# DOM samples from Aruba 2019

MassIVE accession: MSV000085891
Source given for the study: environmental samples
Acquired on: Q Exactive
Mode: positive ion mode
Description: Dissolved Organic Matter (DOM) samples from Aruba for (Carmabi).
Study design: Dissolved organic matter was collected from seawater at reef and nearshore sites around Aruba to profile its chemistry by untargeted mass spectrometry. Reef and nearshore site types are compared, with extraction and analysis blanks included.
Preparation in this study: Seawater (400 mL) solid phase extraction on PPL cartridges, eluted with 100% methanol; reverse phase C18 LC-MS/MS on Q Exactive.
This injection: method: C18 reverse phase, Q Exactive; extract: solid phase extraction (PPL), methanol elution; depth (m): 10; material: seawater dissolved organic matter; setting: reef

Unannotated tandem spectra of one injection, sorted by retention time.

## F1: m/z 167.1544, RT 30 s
mz:167.1542 int:72
mz:143.9968 int:6
mz:139.1229 int:2
mz:138.9913 int:2
mz:125.9863 int:3
mz:125.0710 int:4
mz:121.1013 int:1
mz:120.9810 int:16
mz:107.0859 int:1
mz:102.9706 int:27
mz:93.0701 int:1
mz:84.9602 int:100
mz:83.0609 int:1

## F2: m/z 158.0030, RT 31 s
mz:158.0026 int:2
mz:148.0182 int:1
mz:134.9993 int:2
mz:130.0166 int:8
mz:130.0078 int:2
mz:128.0195 int:1
mz:125.0027 int:100
mz:106.9923 int:82
mz:102.0222 int:5
mz:100.0247 int:2
mz:98.0968 int:2
mz:97.0080 int:60
mz:88.9907 int:1
mz:78.9976 int:20

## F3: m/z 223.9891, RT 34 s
mz:218.9835 int:100
mz:218.9342 int:31
mz:218.8985 int:1
mz:200.9731 int:18
mz:200.9232 int:41
mz:190.9887 int:28
mz:182.9588 int:2
mz:182.9126 int:1
mz:180.9603 int:1
mz:172.9780 int:4
mz:162.9937 int:6
mz:153.0094 int:3
mz:146.0300 int:2
mz:134.9988 int:7
mz:130.0167 int:5
mz:128.0194 int:28
mz:110.0090 int:4
mz:105.0036 int:5
mz:100.0247 int:3
mz:86.9932 int:3
mz:80.9485 int:2

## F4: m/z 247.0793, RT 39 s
mz:247.0783 int:21
mz:241.9501 int:1
mz:230.1547 int:1
mz:230.1178 int:1
mz:229.1336 int:4
mz:229.0977 int:6
mz:223.9393 int:4
mz:218.9342 int:3
mz:215.0891 int:100
mz:209.9557 int:2
mz:203.1393 int:2
mz:203.0815 int:1
mz:201.1392 int:1
mz:201.1028 int:2
mz:200.9231 int:7
mz:188.1434 int:1
mz:186.1491 int:2
mz:183.0631 int:1
mz:174.1286 int:1
mz:173.1287 int:4
mz:148.0607 int:1
mz:137.0965 int:1
mz:130.0861 int:1
mz:128.0194 int:3
mz:86.0970 int:2
mz:84.0813 int:1
mz:82.9455 int:3
mz:80.9486 int:3

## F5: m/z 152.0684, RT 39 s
mz:152.0683 int:74
mz:147.0310 int:9
mz:146.0299 int:2
mz:137.9984 int:1
mz:134.0965 int:2
mz:134.0811 int:3
mz:134.0600 int:1
mz:129.0205 int:100
mz:128.0194 int:19
mz:124.0150 int:3
mz:120.0657 int:4
mz:119.9879 int:3
mz:119.0360 int:8
mz:118.0351 int:3
mz:111.0098 int:13
mz:110.0090 int:3
mz:107.9602 int:25
mz:106.0043 int:30
mz:105.0037 int:12
mz:102.0552 int:2
mz:101.0255 int:51
mz:100.0248 int:16
mz:87.9939 int:12
mz:86.9932 int:5
mz:86.0606 int:9
mz:84.0450 int:4
mz:83.0149 int:11
mz:82.0144 int:4

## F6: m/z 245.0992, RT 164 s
mz:245.0992 int:100
mz:228.0651 int:4
mz:227.0839 int:6
mz:209.0819 int:5
mz:200.1643 int:7
mz:181.0857 int:8
mz:167.0706 int:5
mz:163.0754 int:5
mz:153.0913 int:3
mz:152.0933 int:3
mz:149.0601 int:3
mz:139.0752 int:4
mz:137.0962 int:3
mz:135.0807 int:5
mz:126.0223 int:3
mz:125.0601 int:3
mz:123.0805 int:4
mz:121.0647 int:3
mz:119.0858 int:3
mz:111.0445 int:3
mz:109.0651 int:4
mz:107.0861 int:4
mz:97.0653 int:4
mz:95.0496 int:4
mz:93.0702 int:3
mz:91.0546 int:4
mz:86.0970 int:4
mz:83.0498 int:4

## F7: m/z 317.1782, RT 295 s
mz:299.1653 int:81
mz:299.1296 int:89
mz:282.1418 int:57
mz:271.1676 int:46
mz:271.1328 int:57
mz:181.0861 int:42
mz:173.1326 int:53
mz:171.1163 int:48
mz:163.0754 int:47
mz:157.1013 int:46
mz:135.0805 int:59
mz:133.1011 int:49
mz:131.0860 int:54
mz:123.1169 int:53
mz:123.0809 int:42
mz:121.1012 int:53
mz:121.0650 int:73
mz:119.0858 int:50
mz:111.0807 int:50
mz:109.0653 int:42
mz:107.0860 int:76
mz:105.0704 int:52
mz:95.0860 int:100
mz:95.0496 int:57
mz:93.0704 int:89
mz:91.0545 int:46
mz:81.0705 int:100
mz:79.0548 int:47

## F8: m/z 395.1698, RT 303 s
mz:395.1676 int:100
mz:378.1588 int:32
mz:377.1587 int:67
mz:360.1500 int:28
mz:359.1496 int:46
mz:349.1649 int:22
mz:341.1378 int:27
mz:331.1541 int:54
mz:331.1186 int:23
mz:317.1362 int:24
mz:313.1435 int:59
mz:299.1280 int:23
mz:295.1323 int:28
mz:285.1488 int:40
mz:271.1325 int:24
mz:267.1378 int:27
mz:253.1221 int:25
mz:243.1382 int:25
mz:225.1282 int:23
mz:215.1071 int:22
mz:171.1161 int:24
mz:161.0968 int:21
mz:159.1163 int:22
mz:147.0800 int:26
mz:145.1010 int:22
mz:135.0804 int:21
mz:119.0859 int:23
mz:109.0650 int:26

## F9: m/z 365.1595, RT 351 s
mz:365.1577 int:100
mz:347.1860 int:28
mz:347.1491 int:49
mz:329.1754 int:34
mz:329.1381 int:25
mz:319.1541 int:31
mz:301.1802 int:21
mz:301.1436 int:37
mz:287.1281 int:15
mz:283.1691 int:20
mz:283.1334 int:26
mz:273.1490 int:25
mz:259.1332 int:22
mz:255.1377 int:26
mz:241.1223 int:23
mz:203.1063 int:18
mz:173.0960 int:18
mz:171.1169 int:17
mz:159.1165 int:18
mz:159.0804 int:16
mz:157.1014 int:15
mz:145.1011 int:18
mz:135.0804 int:16
mz:133.1012 int:16
mz:131.0856 int:15
mz:123.0806 int:16
mz:119.0858 int:16
mz:107.0861 int:16

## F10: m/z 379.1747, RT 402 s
mz:379.1728 int:100
mz:362.1663 int:16
mz:361.2021 int:23
mz:361.1637 int:40
mz:343.1843 int:20
mz:343.1547 int:22
mz:333.1689 int:19
mz:319.1548 int:14
mz:315.1952 int:16
mz:315.1592 int:32
mz:297.1490 int:17
mz:273.1487 int:18
mz:269.1540 int:15
mz:227.1434 int:17
mz:213.1278 int:14
mz:175.1118 int:14
mz:173.0965 int:15
mz:157.1016 int:21
mz:145.1009 int:20
mz:133.1014 int:14
mz:123.0806 int:16
mz:119.0856 int:18
mz:109.1017 int:14
mz:109.0652 int:17
mz:107.0859 int:17
mz:95.0862 int:16
mz:95.0495 int:18
mz:81.0705 int:15

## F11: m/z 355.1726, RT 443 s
mz:355.1730 int:100
mz:338.1687 int:13
mz:320.1924 int:6
mz:320.1576 int:15
mz:319.2261 int:7
mz:301.2134 int:6
mz:274.1528 int:9
mz:203.1059 int:8
mz:187.1119 int:7
mz:185.1323 int:6
mz:173.1327 int:9
mz:171.1171 int:7
mz:159.1169 int:8
mz:159.0806 int:6
mz:153.0916 int:7
mz:137.0961 int:7
mz:123.0808 int:11
mz:121.1011 int:10
mz:119.0861 int:10
mz:111.0808 int:7
mz:109.1016 int:11
mz:109.0649 int:6
mz:107.0859 int:10
mz:105.0702 int:7
mz:95.0860 int:12
mz:95.0495 int:6
mz:93.0702 int:7
mz:81.0705 int:7

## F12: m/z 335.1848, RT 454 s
mz:335.1832 int:100
mz:317.1740 int:27
mz:299.2002 int:10
mz:299.1638 int:18
mz:289.1797 int:14
mz:275.1634 int:11
mz:271.1694 int:19
mz:257.1531 int:11
mz:197.1324 int:10
mz:189.1271 int:10
mz:187.1121 int:10
mz:173.1320 int:10
mz:171.1167 int:11
mz:161.0959 int:9
mz:159.1168 int:12
mz:157.1020 int:10
mz:145.1009 int:12
mz:133.1010 int:15
mz:123.0810 int:12
mz:121.1012 int:18
mz:119.0855 int:16
mz:109.1015 int:11
mz:109.0650 int:10
mz:107.0858 int:23
mz:105.0702 int:11
mz:95.0860 int:17
mz:93.0705 int:13
mz:81.0704 int:9

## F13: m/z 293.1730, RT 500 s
mz:293.1731 int:100
mz:275.2005 int:10
mz:275.1642 int:17
mz:257.1545 int:11
mz:247.1696 int:9
mz:229.1589 int:8
mz:163.1122 int:7
mz:159.1165 int:10
mz:157.1014 int:8
mz:149.0961 int:11
mz:147.1167 int:12
mz:145.1012 int:9
mz:137.0963 int:8
mz:135.1170 int:8
mz:135.0808 int:8
mz:133.1016 int:8
mz:131.0859 int:8
mz:123.0807 int:17
mz:121.1017 int:13
mz:119.0859 int:11
mz:111.0807 int:7
mz:109.1015 int:11
mz:109.0653 int:8
mz:107.0858 int:12
mz:105.0705 int:7
mz:95.0862 int:13
mz:93.0704 int:8
mz:81.0707 int:11

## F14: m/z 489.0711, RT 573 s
mz:489.0718 int:100
mz:471.2745 int:16
mz:407.2041 int:14
mz:352.8559 int:11
mz:347.1483 int:12
mz:173.1323 int:18
mz:171.1164 int:13
mz:161.0956 int:12
mz:151.1121 int:9
mz:147.1169 int:10
mz:145.1017 int:21
mz:137.0969 int:14
mz:135.1172 int:18
mz:135.0809 int:10
mz:133.1017 int:16
mz:123.1173 int:11
mz:123.0808 int:14
mz:121.1016 int:24
mz:119.0860 int:17
mz:109.1016 int:25
mz:107.0861 int:26
mz:105.0704 int:13
mz:97.0656 int:10
mz:95.0862 int:26
mz:95.0499 int:11
mz:93.0705 int:13
mz:81.0708 int:19
mz:79.0549 int:9

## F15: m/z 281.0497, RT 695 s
mz:281.0514 int:82
mz:266.9982 int:100
mz:144.0966 int:42
mz:83.0863 int:41

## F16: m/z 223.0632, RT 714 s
mz:223.0644 int:100
mz:184.2651 int:35
mz:164.0827 int:40
mz:163.1126 int:46
mz:107.4064 int:34
mz:90.2387 int:29
mz:76.4875 int:35

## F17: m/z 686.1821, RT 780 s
mz:429.0880 int:6
mz:373.0805 int:13
mz:371.1010 int:19
mz:359.0284 int:10
mz:355.0699 int:100
mz:341.0173 int:1
mz:339.0393 int:1
mz:303.0206 int:11
mz:299.0617 int:81
mz:297.0826 int:6
mz:285.0096 int:62
mz:283.0302 int:9
mz:281.0508 int:12
mz:269.0061 int:1
mz:268.9783 int:17
mz:266.9989 int:4
mz:229.0018 int:1
mz:227.0221 int:11
mz:225.0429 int:42
mz:223.0637 int:31
mz:167.0556 int:4
mz:149.0452 int:3
mz:114.0734 int:2
mz:93.0369 int:2
mz:91.0579 int:63
mz:75.0266 int:2
